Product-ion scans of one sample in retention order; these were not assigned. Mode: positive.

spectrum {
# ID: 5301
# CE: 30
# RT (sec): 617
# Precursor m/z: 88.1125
[56.0502,4]
[70.0657,100]
[72.9988,11]
}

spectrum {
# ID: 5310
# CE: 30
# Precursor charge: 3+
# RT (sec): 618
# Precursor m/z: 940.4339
[232.1284,27]
[686.3641,33]
[944.4439,27]
[1001.9755,100]
[1002.4614,79]
[1002.9644,62]
[1003.4788,25]
[1058.4990,21]
[1059.0168,27]
[1116.0460,42]
[1116.5314,51]
[1117.0353,39]
[1158.5565,23]
[1202.0511,33]
[1202.5618,24]
[1203.0732,21]
[1231.0588,19]
[1280.6006,18]
[1281.0789,18]
[1294.5792,19]
[1295.1082,29]
[1295.5997,34]
}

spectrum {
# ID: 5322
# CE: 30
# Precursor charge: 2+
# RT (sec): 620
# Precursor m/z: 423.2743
[73.0290,4]
[78.9385,4]
[80.0550,15]
[87.0451,4]
[89.0605,100]
[90.0629,4]
[97.0654,4]
[102.0680,14]
[122.6103,4]
[124.0811,11]
[131.0711,5]
[133.0865,70]
[144.8776,4]
[146.0942,11]
[155.1005,7]
[160.0431,4]
[176.0717,5]
[177.1136,23]
[199.1276,4]
[459.3056,4]
[541.8261,4]
[661.3372,4]
}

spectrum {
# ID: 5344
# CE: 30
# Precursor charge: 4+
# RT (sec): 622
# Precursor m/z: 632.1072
[197.1280,29]
[262.1531,26]
[298.1407,50]
[562.2928,57]
[563.2932,28]
[661.3693,48]
[662.3706,25]
[663.8768,66]
[664.3800,40]
[714.3996,26]
[744.4168,26]
[774.4388,75]
[775.4644,21]
[873.5287,19]
[930.5463,100]
[931.5327,44]
[1029.6100,51]
[1030.6134,20]
[1158.6315,23]
[1326.7543,56]
[1327.7632,22]
[2353.4604,19]
}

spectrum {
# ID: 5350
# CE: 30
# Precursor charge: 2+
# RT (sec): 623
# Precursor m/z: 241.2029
[58.0660,100]
[69.0707,5]
[70.0418,13]
[81.0707,11]
[83.0862,6]
[84.0813,4]
[95.0863,7]
[105.0338,4]
[107.0859,5]
[109.1014,4]
[111.0810,5]
[121.1011,8]
[123.1167,37]
[135.1176,6]
[140.1441,11]
[177.1290,4]
[181.1237,4]
[183.1027,5]
[223.1331,4]
[241.2033,43]
[342.2615,75]
[343.2668,18]
}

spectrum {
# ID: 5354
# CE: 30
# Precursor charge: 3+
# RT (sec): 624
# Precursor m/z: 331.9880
[69.9734,4]
[84.0813,3]
[98.9845,9]
[117.0735,4]
[140.1440,100]
[141.1472,8]
[299.2771,5]
[371.8513,8]
[372.3472,5]
[427.9163,9]
[428.4119,8]
[464.4175,4]
[603.5492,18]
[604.5638,5]
[715.6730,17]
[716.6904,9]
[741.6973,4]
[742.6912,6]
}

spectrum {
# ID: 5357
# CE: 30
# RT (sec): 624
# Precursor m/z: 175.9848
[59.0502,4]
[72.9378,6]
[74.9385,4]
[84.9604,9]
[88.0222,100]
[89.0254,3]
[98.9601,4]
[113.9644,7]
[114.9571,29]
[115.9643,17]
[116.9717,11]
[117.9800,22]
[130.0326,90]
[131.0366,5]
[132.9671,11]
[142.9602,3]
[143.9589,6]
[161.9690,8]
}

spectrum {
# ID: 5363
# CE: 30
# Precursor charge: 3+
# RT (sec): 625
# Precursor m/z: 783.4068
[197.1284,42]
[201.0879,28]
[243.1340,100]
[249.1249,21]
[270.1074,20]
[272.0882,34]
[277.1159,26]
[290.0988,44]
[385.1372,35]
[403.1418,49]
[516.2361,39]
[871.4670,22]
[914.4785,24]
[935.4822,37]
[935.9940,33]
[957.0168,27]
[957.5186,22]
[971.0060,52]
[971.5203,41]
[972.0053,23]
[1044.5287,22]
[1346.6902,20]
}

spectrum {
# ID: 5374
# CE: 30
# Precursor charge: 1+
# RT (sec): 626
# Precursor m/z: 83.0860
[53.0394,5]
[55.0552,100]
[56.0503,12]
}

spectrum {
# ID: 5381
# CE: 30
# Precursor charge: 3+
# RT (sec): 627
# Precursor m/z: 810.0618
[197.1280,33]
[201.0874,23]
[243.1344,100]
[249.1251,19]
[270.1073,25]
[272.0886,23]
[277.1208,28]
[290.0998,50]
[385.1389,34]
[403.1451,49]
[516.2267,33]
[861.9648,20]
[869.9647,21]
[905.4773,17]
[906.4860,20]
[948.0084,24]
[948.5068,20]
[962.0035,27]
[962.5131,27]
[962.9948,17]
[1035.5262,24]
[1036.0321,23]
}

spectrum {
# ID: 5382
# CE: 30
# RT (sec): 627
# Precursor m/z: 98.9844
[55.0552,1]
[56.0502,1]
[69.0342,1]
[70.0662,1]
[71.0499,2]
[81.0707,1]
[83.0862,2]
[98.9845,100]
}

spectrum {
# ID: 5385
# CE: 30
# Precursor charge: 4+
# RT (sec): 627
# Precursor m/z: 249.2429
[71.3868,8]
[97.1017,5]
[140.1439,100]
[141.1471,10]
[145.9670,7]
[161.0967,18]
[187.1348,7]
[202.8954,5]
[203.1066,6]
[204.1370,37]
[220.9086,5]
[235.9615,5]
[302.2798,13]
[302.7839,6]
[358.3430,14]
[358.8454,11]
[464.4153,26]
[465.4254,8]
[576.5449,14]
[577.5440,6]
[603.5610,9]
[868.7736,5]
}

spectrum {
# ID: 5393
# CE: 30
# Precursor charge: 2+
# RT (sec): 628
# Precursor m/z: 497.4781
[71.6760,9]
[82.2804,4]
[140.1439,100]
[141.1471,11]
[166.4756,4]
[178.2477,4]
[191.1059,7]
[375.1646,8]
[441.4163,6]
[497.4751,7]
[517.1626,4]
[534.1688,4]
[603.5469,9]
[617.6412,5]
[685.4639,5]
[715.6874,9]
[742.6896,30]
[743.6855,5]
[854.8177,29]
[855.8057,17]
[860.0002,5]
[973.7988,5]
}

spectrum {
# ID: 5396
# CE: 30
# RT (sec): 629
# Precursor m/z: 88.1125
[56.0504,5]
[60.0818,3]
[70.0657,100]
[72.0452,4]
[72.9988,8]
}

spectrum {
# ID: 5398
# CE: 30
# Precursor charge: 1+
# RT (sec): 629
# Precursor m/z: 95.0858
[55.0552,23]
[67.0552,65]
[71.9623,12]
[95.0864,100]
}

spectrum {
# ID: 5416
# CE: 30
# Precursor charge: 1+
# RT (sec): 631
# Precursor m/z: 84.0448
[55.0552,47]
[56.0503,24]
[71.9525,1]
[84.0447,100]
}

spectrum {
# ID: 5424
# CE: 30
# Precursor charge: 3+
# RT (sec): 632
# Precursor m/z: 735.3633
[209.0912,60]
[216.0964,45]
[226.1181,100]
[229.1182,42]
[244.1295,37]
[246.1462,36]
[341.1470,25]
[462.1569,34]
[750.3077,32]
[800.4024,38]
[814.3929,44]
[814.9001,41]
[849.9234,40]
[850.4407,34]
[983.5553,25]
[1053.5194,28]
[1183.6031,30]
[1211.5879,40]
[1254.6621,25]
[1341.6919,59]
[1342.7100,30]
[1454.7780,28]
}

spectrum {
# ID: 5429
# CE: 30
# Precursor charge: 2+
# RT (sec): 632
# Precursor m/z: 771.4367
[169.1330,95]
[183.1495,13]
[197.1279,100]
[198.1320,9]
[211.1451,16]
[284.1604,8]
[302.1694,99]
[303.1736,12]
[512.3096,10]
[784.4285,13]
[903.5130,20]
[931.5041,38]
[932.5009,18]
[1002.5776,60]
[1003.5724,32]
[1030.5797,56]
[1031.5851,27]
[1212.7091,90]
[1213.7101,52]
[1214.7113,14]
[1240.7029,47]
[1241.6980,32]
}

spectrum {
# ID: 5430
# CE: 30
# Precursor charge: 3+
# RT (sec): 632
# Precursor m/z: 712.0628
[173.0922,62]
[186.1240,50]
[197.0917,97]
[201.0876,49]
[215.1025,100]
[228.1339,53]
[240.1344,38]
[268.1307,76]
[276.1565,52]
[286.1384,72]
[302.1352,40]
[415.1799,53]
[754.9292,37]
[810.9637,62]
[811.4519,50]
[854.4299,39]
[860.5025,34]
[861.0055,38]
[925.0411,37]
[925.5198,49]
[967.5172,39]
[1280.7197,57]
}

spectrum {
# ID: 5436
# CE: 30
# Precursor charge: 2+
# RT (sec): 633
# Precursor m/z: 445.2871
[71.0863,4]
[80.0550,10]
[87.0443,11]
[89.0605,100]
[90.0637,5]
[97.0654,5]
[102.0678,24]
[124.0811,14]
[133.0864,77]
[135.0833,6]
[140.1425,6]
[156.0557,4]
[169.0871,6]
[175.1139,4]
[177.1129,28]
[218.8031,4]
[240.5444,4]
[301.2903,4]
[357.3543,10]
[358.3623,6]
[381.3604,4]
[733.1992,4]
}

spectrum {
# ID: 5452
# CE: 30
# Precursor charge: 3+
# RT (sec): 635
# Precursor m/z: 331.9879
[98.9845,10]
[117.0737,5]
[131.0896,3]
[140.1440,100]
[141.1469,8]
[299.2774,5]
[371.8499,10]
[372.3549,4]
[427.9073,8]
[428.4132,7]
[464.4175,3]
[603.5502,18]
[604.5591,6]
[629.5745,3]
[715.6741,21]
[716.6899,9]
[741.6906,4]
[742.6979,5]
}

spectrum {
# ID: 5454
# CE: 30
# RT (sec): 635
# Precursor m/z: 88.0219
[56.0503,5]
[69.0708,7]
[70.0657,100]
[72.9987,9]
}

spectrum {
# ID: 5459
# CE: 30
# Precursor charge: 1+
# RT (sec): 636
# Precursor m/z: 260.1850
[57.0709,52]
[58.0660,43]
[69.0702,56]
[81.0707,65]
[83.0862,37]
[94.0570,32]
[95.0863,47]
[97.0654,37]
[107.0859,32]
[133.9617,32]
[137.0965,38]
[161.1317,94]
[163.1485,64]
[172.1112,51]
[179.1426,77]
[189.1269,57]
[195.1377,65]
[196.1708,60]
[198.1849,62]
[200.1657,59]
[207.1383,100]
[243.1593,57]
}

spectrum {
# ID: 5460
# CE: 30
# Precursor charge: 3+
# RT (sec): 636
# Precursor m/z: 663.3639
[141.1010,18]
[169.0981,54]
[197.0912,25]
[214.1188,100]
[282.1814,15]
[298.1405,60]
[327.2047,17]
[411.2259,15]
[454.2318,14]
[496.2565,18]
[780.9206,27]
[781.4176,18]
[796.3975,50]
[831.4529,15]
[895.4517,44]
[896.4744,20]
[1008.5370,51]
[1009.5410,25]
[1164.6387,65]
[1165.6581,31]
[1263.7321,36]
[1463.8192,18]
}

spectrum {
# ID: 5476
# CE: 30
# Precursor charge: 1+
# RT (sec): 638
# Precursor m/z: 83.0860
[53.0394,3]
[55.0553,100]
[56.0504,14]
}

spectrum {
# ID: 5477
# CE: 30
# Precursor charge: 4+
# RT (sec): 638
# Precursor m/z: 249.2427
[69.7994,19]
[97.7346,6]
[140.1440,100]
[141.1471,10]
[145.9670,6]
[161.0966,25]
[185.1548,5]
[193.0069,8]
[204.1370,26]
[220.9086,5]
[221.9461,7]
[235.9650,9]
[302.2798,8]
[302.7839,5]
[358.3430,17]
[358.8454,6]
[464.4175,20]
[465.4254,8]
[576.5449,11]
[603.5469,6]
[745.9218,5]
[900.9720,5]
}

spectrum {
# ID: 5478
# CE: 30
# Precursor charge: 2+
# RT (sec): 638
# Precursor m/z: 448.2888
[70.0657,100]
[86.0969,45]
[93.6405,3]
[101.0593,3]
[123.0804,4]
[132.1017,19]
[140.1441,7]
[149.0233,7]
[169.1328,18]
[197.1280,11]
[328.2232,6]
[455.2737,21]
[456.2679,3]
[540.3600,29]
[541.3718,5]
[552.3356,3]
[568.3626,74]
[569.3552,20]
[720.4689,3]
[736.4886,16]
[737.4922,5]
[764.4618,7]
}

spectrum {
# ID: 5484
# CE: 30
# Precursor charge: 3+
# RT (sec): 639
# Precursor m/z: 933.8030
[235.1425,100]
[236.1472,20]
[239.6481,14]
[253.1181,49]
[263.1381,33]
[285.1585,24]
[302.1003,27]
[434.2137,16]
[519.2995,20]
[1274.6667,30]
[1657.8107,18]
[1658.8354,18]
[1786.8441,19]
[2090.6697,21]
[2716.2791,19]
}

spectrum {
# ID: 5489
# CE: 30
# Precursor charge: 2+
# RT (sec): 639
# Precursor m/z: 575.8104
[84.0813,10]
[86.0970,54]
[120.0810,80]
[129.1025,18]
[175.1073,16]
[213.0881,9]
[249.1247,84]
[277.1206,100]
[278.1212,12]
[341.1825,39]
[451.1533,11]
[455.2620,13]
[470.2431,14]
[488.2498,23]
[559.3203,13]
[587.3142,37]
[670.6613,10]
[686.3840,27]
[694.1584,9]
[761.4238,12]
[783.6808,9]
[813.3581,10]
}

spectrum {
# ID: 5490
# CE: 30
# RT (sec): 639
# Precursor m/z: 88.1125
[56.0503,4]
[70.0657,100]
[72.9987,10]
}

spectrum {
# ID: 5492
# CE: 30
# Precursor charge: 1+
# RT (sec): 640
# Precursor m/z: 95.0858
[51.0704,8]
[55.0552,15]
[67.0552,79]
[95.0864,100]
}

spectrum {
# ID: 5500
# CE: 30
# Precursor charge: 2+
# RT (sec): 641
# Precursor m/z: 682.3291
[101.0709,12]
[102.0552,20]
[129.1024,100]
[136.0760,16]
[154.0978,12]
[155.0822,19]
[159.0911,54]
[172.1090,18]
[182.0917,11]
[183.0768,24]
[200.1039,19]
[226.1539,90]
[260.1956,31]
[311.1328,10]
[357.2525,95]
[358.2529,10]
[394.1251,11]
[417.1418,18]
[727.2663,22]
[890.3202,26]
[891.3289,11]
[989.4033,13]
}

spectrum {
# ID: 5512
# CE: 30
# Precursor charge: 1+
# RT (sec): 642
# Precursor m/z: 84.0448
[53.0394,2]
[55.0552,41]
[56.0503,22]
[84.0447,100]
}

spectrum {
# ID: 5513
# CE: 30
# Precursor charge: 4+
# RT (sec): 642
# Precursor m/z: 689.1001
[212.0914,36]
[216.0993,28]
[229.1182,43]
[287.1510,38]
[445.7312,38]
[627.7952,26]
[636.3058,93]
[636.8128,38]
[637.3161,30]
[641.8108,49]
[650.3145,31]
[665.3364,100]
[666.3496,47]
[680.6818,67]
[692.8591,38]
[726.3743,65]
[726.6992,88]
[727.0429,40]
[765.4046,34]
[908.4564,45]
[1211.5879,59]
[2524.9436,28]
}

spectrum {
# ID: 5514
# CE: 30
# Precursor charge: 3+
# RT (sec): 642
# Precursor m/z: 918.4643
[627.8096,43]
[628.2926,38]
[636.3104,64]
[636.8078,42]
[641.8108,22]
[665.3351,100]
[666.3496,37]
[682.3763,23]
[692.8591,25]
[726.3740,21]
[908.4823,34]
[909.4700,25]
[1079.5486,23]
[1112.5839,24]
[1125.5789,29]
[1183.6417,28]
[1254.6620,36]
[1341.6852,96]
[1342.7151,72]
[1343.6903,27]
[1454.7778,23]
[1455.7782,26]
}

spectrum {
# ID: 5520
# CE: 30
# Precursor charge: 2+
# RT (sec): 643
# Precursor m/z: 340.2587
[57.0709,10]
[71.0863,7]
[83.0862,11]
[100.1129,38]
[110.0610,9]
[117.1399,7]
[128.0705,14]
[163.6438,27]
[182.1545,27]
[209.1666,14]
[210.1479,93]
[211.1542,9]
[213.1790,40]
[213.6794,9]
[227.1762,86]
[227.6773,17]
[276.7273,38]
[326.2823,18]
[343.3084,100]
[344.3118,16]
[452.3567,42]
[453.3495,17]
}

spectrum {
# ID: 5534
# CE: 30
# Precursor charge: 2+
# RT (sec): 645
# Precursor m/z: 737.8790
[143.1192,16]
[171.1133,10]
[201.1223,92]
[202.1273,7]
[229.1179,88]
[230.1214,9]
[286.1384,7]
[300.1574,64]
[301.1613,8]
[302.1004,8]
[407.2362,10]
[565.3148,8]
[775.4501,100]
[776.4539,40]
[961.5037,50]
[962.5237,24]
[1076.5417,52]
[1077.5459,28]
[1175.5997,10]
[1176.6055,8]
[1246.6222,12]
[1247.6108,8]
}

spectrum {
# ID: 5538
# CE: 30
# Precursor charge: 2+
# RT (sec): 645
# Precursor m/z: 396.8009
[58.0660,4]
[96.0816,5]
[113.1082,5]
[114.0922,100]
[123.0817,5]
[209.1664,16]
[226.1927,8]
[228.1575,8]
[322.2488,14]
[339.2783,5]
[387.7979,14]
[388.2982,4]
[435.3316,14]
[436.3153,9]
[452.3554,5]
[453.3425,9]
[548.4169,8]
[549.4048,9]
[565.4424,5]
[566.4254,15]
[567.4242,4]
[679.5115,8]
}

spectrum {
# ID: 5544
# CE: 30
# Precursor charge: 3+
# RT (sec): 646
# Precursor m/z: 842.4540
[186.1239,33]
[197.0918,76]
[201.0874,44]
[215.1032,56]
[228.1346,35]
[240.1344,38]
[268.1314,75]
[286.1385,91]
[302.1352,44]
[311.1223,48]
[397.1703,26]
[415.1837,100]
[416.1818,19]
[514.2523,41]
[851.5001,24]
[851.9952,18]
[965.5791,18]
[1006.5660,20]
[1007.0811,18]
[1056.0862,31]
[1121.1152,17]
[1361.7628,17]
}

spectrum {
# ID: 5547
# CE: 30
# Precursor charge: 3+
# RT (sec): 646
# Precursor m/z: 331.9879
[98.9846,10]
[117.0738,3]
[140.1441,100]
[141.1472,8]
[299.2753,4]
[371.8509,10]
[372.3484,5]
[427.9078,13]
[428.4122,10]
[464.4188,4]
[576.5448,3]
[603.5499,18]
[604.5684,5]
[715.6738,22]
[716.6895,8]
[741.6924,6]
[742.6909,5]
}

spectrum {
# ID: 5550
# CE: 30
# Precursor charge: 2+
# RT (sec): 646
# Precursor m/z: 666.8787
[129.1024,58]
[136.0757,14]
[157.1334,19]
[185.1285,29]
[197.1274,20]
[204.1343,33]
[242.1482,100]
[244.0935,19]
[278.1136,17]
[285.1909,24]
[298.2146,14]
[313.1884,59]
[315.1313,34]
[398.2784,15]
[407.1602,15]
[426.2761,18]
[428.2184,19]
[461.1617,15]
[478.1983,26]
[591.2775,22]
[794.4099,35]
[907.4796,22]
}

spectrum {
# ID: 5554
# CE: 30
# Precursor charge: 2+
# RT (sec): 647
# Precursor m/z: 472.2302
[69.0708,7]
[70.0656,17]
[76.0225,32]
[86.0970,100]
[87.1007,5]
[90.0556,27]
[114.0553,19]
[183.1494,10]
[203.1392,5]
[211.1457,7]
[244.0935,7]
[314.1157,8]
[315.1274,7]
[326.1688,29]
[343.1996,7]
[429.1764,6]
[454.2326,20]
[455.2390,5]
[497.2751,4]
[525.2663,15]
[557.2419,6]
[628.2794,5]
}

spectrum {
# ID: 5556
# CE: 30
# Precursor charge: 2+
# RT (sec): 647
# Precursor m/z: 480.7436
[69.0707,5]
[70.0662,8]
[74.1679,5]
[76.0223,28]
[86.0970,100]
[90.0555,29]
[97.0654,5]
[114.0553,13]
[203.1396,6]
[215.7203,5]
[217.0638,6]
[258.3898,4]
[315.1320,8]
[326.1682,23]
[383.1894,5]
[454.2336,22]
[455.2251,6]
[525.2665,21]
[557.2310,5]
[628.2731,5]
[652.2695,5]
[882.2374,5]
}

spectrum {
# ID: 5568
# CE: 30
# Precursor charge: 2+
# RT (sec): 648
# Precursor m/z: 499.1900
[70.0657,8]
[76.0225,5]
[84.0447,12]
[86.0970,100]
[90.0556,24]
[101.0719,12]
[140.1441,11]
[192.0036,6]
[331.0728,5]
[348.6122,8]
[353.5976,8]
[362.6072,24]
[493.3545,5]
[524.1598,10]
[593.8219,5]
[595.1555,7]
[596.1481,15]
[613.1671,7]
[649.2935,5]
[706.1948,9]
[724.2067,17]
[725.2059,7]
}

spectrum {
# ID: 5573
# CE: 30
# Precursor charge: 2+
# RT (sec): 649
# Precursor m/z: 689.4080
[129.1020,68]
[136.0760,21]
[157.1338,19]
[204.1346,46]
[242.1487,100]
[278.1168,19]
[285.1905,22]
[298.2140,20]
[313.1882,94]
[315.1267,25]
[381.2474,29]
[398.2763,25]
[426.2746,29]
[478.1959,35]
[591.2773,30]
[631.3312,21]
[704.3828,24]
[794.4014,52]
[907.4965,34]
[908.4566,21]
[948.7564,20]
[1020.5521,29]
}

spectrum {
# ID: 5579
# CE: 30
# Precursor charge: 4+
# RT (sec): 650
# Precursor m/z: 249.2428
[71.6749,9]
[95.0863,6]
[140.1441,100]
[141.1471,8]
[145.9670,8]
[149.0595,8]
[161.0969,23]
[169.2332,6]
[204.1370,38]
[235.9615,11]
[302.2798,15]
[302.7839,9]
[358.3430,12]
[358.8454,7]
[464.4205,26]
[465.4158,9]
[541.4554,7]
[576.5449,16]
[577.5440,7]
[596.6454,6]
[603.5610,9]
[640.3485,7]
}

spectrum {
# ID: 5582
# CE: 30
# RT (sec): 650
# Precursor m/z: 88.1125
[56.0502,3]
[70.0657,100]
[72.9987,10]
}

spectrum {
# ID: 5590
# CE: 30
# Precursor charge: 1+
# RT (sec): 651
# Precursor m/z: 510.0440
[186.9795,5]
[192.0108,19]
[208.0062,5]
[217.0426,12]
[218.0285,5]
[222.9807,25]
[240.9907,56]
[243.0227,7]
[245.0365,5]
[247.0166,5]
[254.9709,16]
[260.0245,6]
[271.0140,9]
[284.0611,4]
[285.0667,17]
[289.0292,100]
[290.0291,10]
[300.9581,23]
[307.0359,27]
[317.0402,7]
[321.0561,5]
[363.0473,13]
}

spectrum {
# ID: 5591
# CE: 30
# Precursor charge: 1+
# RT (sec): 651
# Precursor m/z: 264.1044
[57.0705,68]
[58.0660,75]
[69.9984,41]
[88.0763,50]
[90.9844,39]
[95.0863,69]
[108.1181,35]
[109.1014,42]
[160.0431,78]
[169.0871,45]
[177.1267,100]
[208.8853,48]
[218.1171,54]
[229.1446,64]
[246.1865,67]
}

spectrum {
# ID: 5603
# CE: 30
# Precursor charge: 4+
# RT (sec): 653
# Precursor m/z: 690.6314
[242.1481,21]
[283.1776,21]
[298.1410,50]
[496.2564,23]
[630.3692,21]
[732.4086,25]
[744.3948,37]
[780.9189,46]
[781.4175,44]
[796.3989,100]
[797.4011,32]
[857.4938,20]
[895.4607,57]
[896.4742,25]
[958.5320,27]
[1008.5328,66]
[1009.5294,29]
[1164.6361,64]
[1165.6586,40]
[1263.6885,21]
[1560.8137,29]
[1561.8669,22]
}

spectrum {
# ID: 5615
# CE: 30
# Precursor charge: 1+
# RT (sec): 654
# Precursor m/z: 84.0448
[55.0552,39]
[56.0503,19]
[56.9656,1]
[84.0455,100]
}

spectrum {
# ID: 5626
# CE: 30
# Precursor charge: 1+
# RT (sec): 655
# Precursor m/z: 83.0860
[53.0394,4]
[55.0552,100]
[56.0503,17]
[70.9427,5]
}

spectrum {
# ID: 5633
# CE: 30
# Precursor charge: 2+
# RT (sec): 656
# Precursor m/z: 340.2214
[57.0709,11]
[58.0660,16]
[59.0502,28]
[69.0707,14]
[71.0863,7]
[75.0271,6]
[88.0763,5]
[89.0605,12]
[97.0654,9]
[98.0967,10]
[109.1014,8]
[113.0603,10]
[116.0711,16]
[123.0804,6]
[125.0967,16]
[131.0711,10]
[140.1441,7]
[153.0904,10]
[158.1172,100]
[159.1215,7]
[176.1293,9]
[416.2625,14]
}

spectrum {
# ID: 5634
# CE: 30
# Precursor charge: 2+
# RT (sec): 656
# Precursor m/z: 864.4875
[159.1124,29]
[169.1335,60]
[187.1084,30]
[197.1288,53]
[211.1430,22]
[266.1516,86]
[284.1604,42]
[365.2218,27]
[488.2687,44]
[903.5171,22]
[931.5032,45]
[932.5079,23]
[1002.5781,66]
[1003.5720,42]
[1030.5800,100]
[1031.5825,59]
[1032.5564,20]
[1212.7095,91]
[1213.7153,53]
[1240.7014,94]
[1241.6936,67]
[1242.6992,22]
}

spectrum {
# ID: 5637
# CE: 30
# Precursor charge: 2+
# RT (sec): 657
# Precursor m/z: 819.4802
[122.9419,12]
[129.1025,29]
[159.4017,14]
[183.1503,100]
[201.1226,13]
[211.1428,84]
[219.1349,27]
[226.5771,13]
[270.1832,19]
[280.1647,20]
[298.1749,28]
[299.2080,14]
[411.2655,17]
[429.2704,70]
[549.8325,13]
[582.4056,18]
[643.1392,12]
[835.7903,13]
[911.5288,20]
[1209.6704,31]
[1210.7086,21]
[1613.2131,16]
}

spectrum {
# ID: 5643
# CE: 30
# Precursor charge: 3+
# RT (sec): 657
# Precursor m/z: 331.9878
[70.0718,3]
[98.9843,8]
[117.0737,5]
[140.1439,100]
[141.1469,8]
[299.2773,5]
[371.8504,13]
[372.3542,5]
[427.9154,14]
[428.4126,6]
[464.4175,4]
[603.5499,19]
[604.5613,6]
[715.6736,19]
[716.6911,10]
[741.6942,5]
[742.6962,4]
}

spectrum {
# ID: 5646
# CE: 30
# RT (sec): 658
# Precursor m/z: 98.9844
[55.0552,1]
[56.0502,1]
[58.0295,1]
[70.0662,1]
[71.0499,1]
[83.0862,2]
[98.9845,100]
}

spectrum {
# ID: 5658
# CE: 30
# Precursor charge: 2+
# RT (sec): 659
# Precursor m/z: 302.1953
[57.0705,17]
[58.0660,9]
[69.0707,16]
[71.0863,10]
[79.0217,8]
[88.0763,9]
[97.0654,19]
[99.0444,9]
[103.5360,9]
[109.1014,10]
[115.2946,8]
[116.0711,13]
[117.0738,11]
[121.1011,13]
[125.0967,9]
[127.0759,11]
[137.0965,9]
[153.0922,10]
[158.1175,100]
[159.1196,9]
[256.8446,12]
[274.8552,15]
}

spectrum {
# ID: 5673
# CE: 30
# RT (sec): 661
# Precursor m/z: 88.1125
[56.0502,4]
[60.0818,4]
[70.0657,100]
[72.9989,11]
}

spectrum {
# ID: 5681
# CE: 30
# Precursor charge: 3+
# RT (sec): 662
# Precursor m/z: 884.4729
[201.1233,38]
[225.1219,48]
[243.1339,38]
[247.1273,43]
[769.7375,30]
[841.4295,26]
[1031.0476,26]
[1075.5909,32]
[1076.0924,28]
[1084.5720,23]
[1089.0946,23]
[1089.6055,24]
[1139.6078,38]
[1140.1125,50]
[1140.6221,33]
[1153.6339,76]
[1154.1147,100]
[1154.6340,61]
[1155.1202,33]
[1260.6765,27]
[1261.1750,25]
[1465.8379,33]
}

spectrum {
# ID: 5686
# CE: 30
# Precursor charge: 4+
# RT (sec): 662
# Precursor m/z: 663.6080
[201.1228,84]
[225.1220,100]
[229.1176,46]
[243.1337,72]
[247.1268,89]
[627.3462,40]
[687.3709,52]
[687.7106,52]
[688.0383,37]
[693.3727,74]
[693.7025,50]
[769.7574,41]
[841.4291,48]
[911.9675,56]
[912.4675,39]
[976.0188,41]
[1031.0458,45]
[1075.5883,39]
[1140.1183,41]
[1153.6393,39]
[1154.1135,64]
[1154.6318,58]
}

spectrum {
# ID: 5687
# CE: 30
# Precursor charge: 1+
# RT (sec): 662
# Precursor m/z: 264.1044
[57.0705,53]
[58.0660,67]
[81.0707,34]
[95.0863,60]
[101.0603,51]
[109.0647,60]
[123.1180,47]
[147.1178,70]
[162.0688,33]
[165.1271,70]
[169.0850,39]
[177.1267,87]
[193.1214,45]
[219.1750,48]
[229.1446,100]
[240.9412,50]
}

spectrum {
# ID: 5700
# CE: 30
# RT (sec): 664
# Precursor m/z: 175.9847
[72.9379,8]
[73.9384,4]
[74.9388,4]
[84.9605,10]
[88.0222,100]
[89.0257,3]
[90.9481,3]
[98.9600,4]
[113.9642,9]
[114.9572,32]
[115.9643,16]
[116.9716,16]
[117.9800,26]
[130.0325,84]
[131.0850,5]
[132.9669,11]
[133.9739,3]
[142.9608,4]
[143.9587,6]
[149.0232,3]
[161.9707,8]
}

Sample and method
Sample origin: Homo sapiens
Acquired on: Agilent 6545 QTOF
Preparation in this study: Cells washed with PBS, extracted with ice-cold 80% methanol by freeze-thaw cycles, lyophilized; reversed-phase C18 LC with Agilent 6545 QTOF, m/z 100-1200, DDA MS/MS.
Genotype: control (empty vector)
Material: breast cancer cells
Extract: 80% methanol
Strain: MDA-MB-231
Sample: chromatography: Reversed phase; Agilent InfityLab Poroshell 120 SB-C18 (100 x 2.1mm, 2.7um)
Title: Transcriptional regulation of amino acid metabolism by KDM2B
